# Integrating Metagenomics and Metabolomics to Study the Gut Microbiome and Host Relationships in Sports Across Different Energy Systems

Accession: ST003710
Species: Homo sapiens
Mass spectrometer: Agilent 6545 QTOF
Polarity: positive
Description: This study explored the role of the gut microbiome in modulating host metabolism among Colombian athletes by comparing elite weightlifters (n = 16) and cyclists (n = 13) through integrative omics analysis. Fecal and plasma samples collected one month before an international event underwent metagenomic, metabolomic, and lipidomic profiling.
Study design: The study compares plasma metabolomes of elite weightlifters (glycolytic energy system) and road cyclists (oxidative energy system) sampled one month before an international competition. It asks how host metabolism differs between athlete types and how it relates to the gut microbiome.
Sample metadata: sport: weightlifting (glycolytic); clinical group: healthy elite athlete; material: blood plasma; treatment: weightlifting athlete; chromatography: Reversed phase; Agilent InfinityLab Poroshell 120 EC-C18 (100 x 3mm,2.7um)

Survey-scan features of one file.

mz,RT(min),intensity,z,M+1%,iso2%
753.562,14.96,1.8e3,-,-,-
985.256,14.96,1.6e3,-,-,-
865.520,14.96,1.4e3,-,-,-
860.614,14.96,1.2e3,-,-,-
100.957,14.98,6.6e3,-,-,-
799.541,14.98,2.8e3,-,-,-
403.359,14.98,2.0e3,-,-,-
770.513,14.98,1.8e3,-,-,-
921.453,14.98,1.7e3,-,-,-
864.511,14.98,1.3e3,-,-,-
854.462,14.99,1.5e3,-,-,-
830.683,14.99,1.3e3,-,-,-
118.967,14.99,1.2e3,-,-,-
930.493,15.01,3.5e3,1,65,-
717.559,15.01,3.0e3,-,-,-
270.279,15.01,2.7e3,-,-,-
890.500,15.01,1.9e3,-,-,-
629.504,15.01,1.8e3,-,-,-
850.565,15.01,1.5e3,-,-,-
645.498,15.02,3.8e3,-,-,-
734.615,15.02,2.0e3,-,-,-
804.670,15.02,1.5e3,-,-,-
933.512,15.02,1.4e3,-,-,-
501.395,15.04,2.4e3,-,-,-
408.333,15.06,7.9e3,-,-,-
552.484,15.06,3.7e3,1,51,-
363.311,15.06,2.7e3,-,-,-
599.465,15.06,1.9e3,-,-,-
98.972,15.06,1.7e3,-,-,-
417.337,15.06,1.7e3,-,-,-
489.356,15.07,7.9e3,1,29,-
57.070,15.07,7.5e3,-,-,-
137.133,15.07,6.8e3,-,-,-
406.331,15.07,6.2e3,-,-,-
71.086,15.07,5.9e3,-,-,-
221.227,15.07,5.0e3,-,-,-
475.340,15.07,4.9e3,-,-,-
85.101,15.07,4.8e3,-,-,-
111.117,15.07,4.4e3,-,-,-
69.070,15.07,4.3e3,-,-,-
125.133,15.07,4.2e3,-,-,-
690.535,15.07,4.0e3,-,-,-
433.209,15.07,3.9e3,-,-,-
557.382,15.07,3.1e3,-,-,-
517.388,15.07,3.1e3,-,-,-
507.273,15.07,3.1e3,-,-,-
485.324,15.07,2.9e3,-,-,-
277.217,15.07,2.7e3,-,-,-
848.643,15.07,2.6e3,-,-,-
579.499,15.07,2.6e3,-,-,-
700.531,15.07,2.2e3,-,-,-
338.379,15.07,2.1e3,-,-,-
520.409,15.07,2.1e3,-,-,-
339.272,15.07,2.1e3,-,-,-
601.479,15.07,1.9e3,-,-,-
127.148,15.07,1.7e3,-,-,-
405.373,15.07,1.6e3,-,-,-
404.314,15.07,1.6e3,-,-,-
775.633,15.07,1.5e3,-,-,-
600.468,15.07,1.4e3,-,-,-
81.070,15.09,6.8e3,-,-,-
97.101,15.09,6.4e3,-,-,-
467.374,15.09,5.9e3,-,-,-
491.372,15.09,5.8e3,-,-,-
619.492,15.09,5.5e3,1,43,-
493.389,15.09,4.3e3,-,-,-
441.299,15.09,3.9e3,-,-,-
477.356,15.09,3.8e3,-,-,-
487.341,15.09,3.4e3,-,-,-
485.385,15.09,3.4e3,-,-,-
541.387,15.09,3.2e3,-,-,-
89.060,15.09,2.8e3,-,-,-
578.419,15.09,2.7e3,-,-,-
299.259,15.09,2.4e3,-,-,-
468.386,15.09,2.3e3,-,-,-
597.512,15.09,2.1e3,-,-,-
524.377,15.09,2.1e3,-,-,-
477.394,15.09,2.0e3,-,-,-
520.437,15.09,1.9e3,-,-,-
686.575,15.09,1.7e3,-,-,-
591.462,15.09,1.7e3,-,-,-
559.473,15.09,1.7e3,-,-,-
437.364,15.09,1.6e3,-,-,-
445.369,15.09,1.5e3,-,-,-
594.486,15.09,1.5e3,-,-,-
533.382,15.11,7.9e3,-,-,-
473.326,15.11,4.7e3,-,-,-
515.372,15.11,4.5e3,1,44,-
119.086,15.11,3.4e3,-,-,-
543.402,15.11,3.1e3,-,-,-
129.018,15.11,2.7e3,-,-,-
560.401,15.11,2.4e3,-,-,-
593.478,15.11,2.1e3,-,-,-
461.324,15.11,2.0e3,-,-,-
455.375,15.11,2.0e3,-,-,-
579.423,15.11,1.7e3,-,-,-
633.471,15.12,3.8e3,-,-,-
415.322,15.12,3.7e3,-,-,-
245.227,15.12,3.6e3,-,-,-
635.485,15.12,3.3e3,-,-,-
475.378,15.12,3.0e3,-,-,-
563.426,15.12,2.7e3,-,-,-
135.117,15.12,2.7e3,-,-,-
431.354,15.12,2.7e3,-,-,-
561.488,15.12,2.4e3,-,-,-
802.583,15.12,2.2e3,-,-,-
420.320,15.12,2.2e3,-,-,-
818.655,15.12,2.1e3,-,-,-
751.549,15.12,2.0e3,-,-,-
451.377,15.12,1.6e3,-,-,-
794.512,15.12,1.5e3,-,-,-
814.574,15.14,8.1e3,1,56,-
263.238,15.14,7.5e3,-,-,-
798.601,15.14,5.9e3,-,-,-
835.663,15.14,5.8e3,-,-,-
449.363,15.14,5.7e3,1,33,-
798.633,15.14,4.9e3,1,46,-
706.539,15.14,4.7e3,-,-,-
776.522,15.14,3.9e3,1,59,-
825.556,15.14,3.9e3,1,61,41
822.596,15.14,3.9e3,1,50,-
847.546,15.14,3.8e3,-,-,-
778.572,15.14,3.7e3,-,-,-
852.554,15.14,3.0e3,-,-,-
803.541,15.14,2.9e3,-,-,-
779.599,15.14,2.7e3,-,-,-
728.562,15.14,2.4e3,-,-,-
800.542,15.14,2.3e3,-,-,-
859.599,15.14,2.1e3,-,-,-
743.631,15.14,2.1e3,-,-,-
465.357,15.14,2.1e3,-,-,-
492.377,15.14,2.1e3,-,-,-
664.458,15.14,2.1e3,-,-,-
728.522,15.14,1.9e3,-,-,-
844.620,15.14,1.8e3,-,-,-
813.558,15.14,1.6e3,-,-,-
798.454,15.14,1.3e3,-,-,-
537.414,15.16,5.6e3,-,-,-
337.202,15.16,5.5e3,-,-,-
559.397,15.16,5.0e3,-,-,-
823.533,15.16,3.8e3,-,-,-
707.542,15.16,3.8e3,-,-,-
816.645,15.16,3.5e3,-,-,-
872.554,15.16,2.7e3,-,-,-
770.513,15.16,2.7e3,-,-,-
133.101,15.16,2.5e3,-,-,-
575.467,15.16,2.3e3,-,-,-
805.662,15.16,1.8e3,-,-,-
589.445,15.16,1.5e3,-,-,-
774.566,15.17,7.3e3,-,-,-
463.341,15.17,6.9e3,-,-,-
821.589,15.17,4.1e3,-,-,-
741.562,15.17,2.5e3,-,-,-
800.613,15.17,2.0e3,-,-,-
850.565,15.17,1.9e3,-,-,-
748.614,15.17,1.8e3,-,-,-
541.399,15.17,1.6e3,-,-,-
889.526,15.17,1.5e3,-,-,-
354.337,15.19,5.5e3,-,-,-
319.300,15.19,4.8e3,-,-,-
508.458,15.19,3.4e3,1,44,-
80.940,15.19,2.6e3,-,-,-
279.093,15.19,2.4e3,-,-,-
195.123,15.19,2.3e3,-,-,-
931.495,15.19,2.1e3,-,-,-
212.201,15.19,1.9e3,-,-,-
720.555,15.19,1.8e3,-,-,-
541.450,15.19,1.8e3,-,-,-
800.579,15.19,1.8e3,-,-,-
753.565,15.21,3.0e3,-,-,-
628.376,15.21,2.7e3,-,-,-
839.639,15.21,2.2e3,-,-,-
767.653,15.21,1.6e3,-,-,-
491.432,15.21,1.4e3,-,-,-
716.558,15.22,6.0e3,-,-,-
730.592,15.22,2.9e3,-,-,-
776.572,15.22,2.8e3,-,-,-
577.407,15.22,2.7e3,-,-,-
590.450,15.22,1.8e3,-,-,-
747.572,15.24,2.5e3,-,-,-
813.735,15.24,2.2e3,-,-,-
556.445,15.24,1.7e3,-,-,-
84.946,15.24,1.7e3,-,-,-
912.524,15.24,1.7e3,-,-,-
405.374,15.24,1.6e3,-,-,-
734.641,15.24,1.6e3,-,-,-
293.175,15.24,1.4e3,-,-,-
615.459,15.26,2.6e3,-,-,-
886.513,15.26,2.1e3,-,-,-
239.149,15.26,1.8e3,-,-,-
779.608,15.26,1.6e3,-,-,-
769.705,15.26,1.4e3,-,-,-
672.528,15.27,3.7e3,-,-,-
403.379,15.27,3.0e3,-,-,-
403.360,15.27,2.7e3,-,-,-
464.432,15.27,2.7e3,-,-,-
864.492,15.27,2.0e3,-,-,-
503.376,15.27,1.7e3,-,-,-
102.091,15.27,1.7e3,-,-,-
800.642,15.27,1.6e3,-,-,-
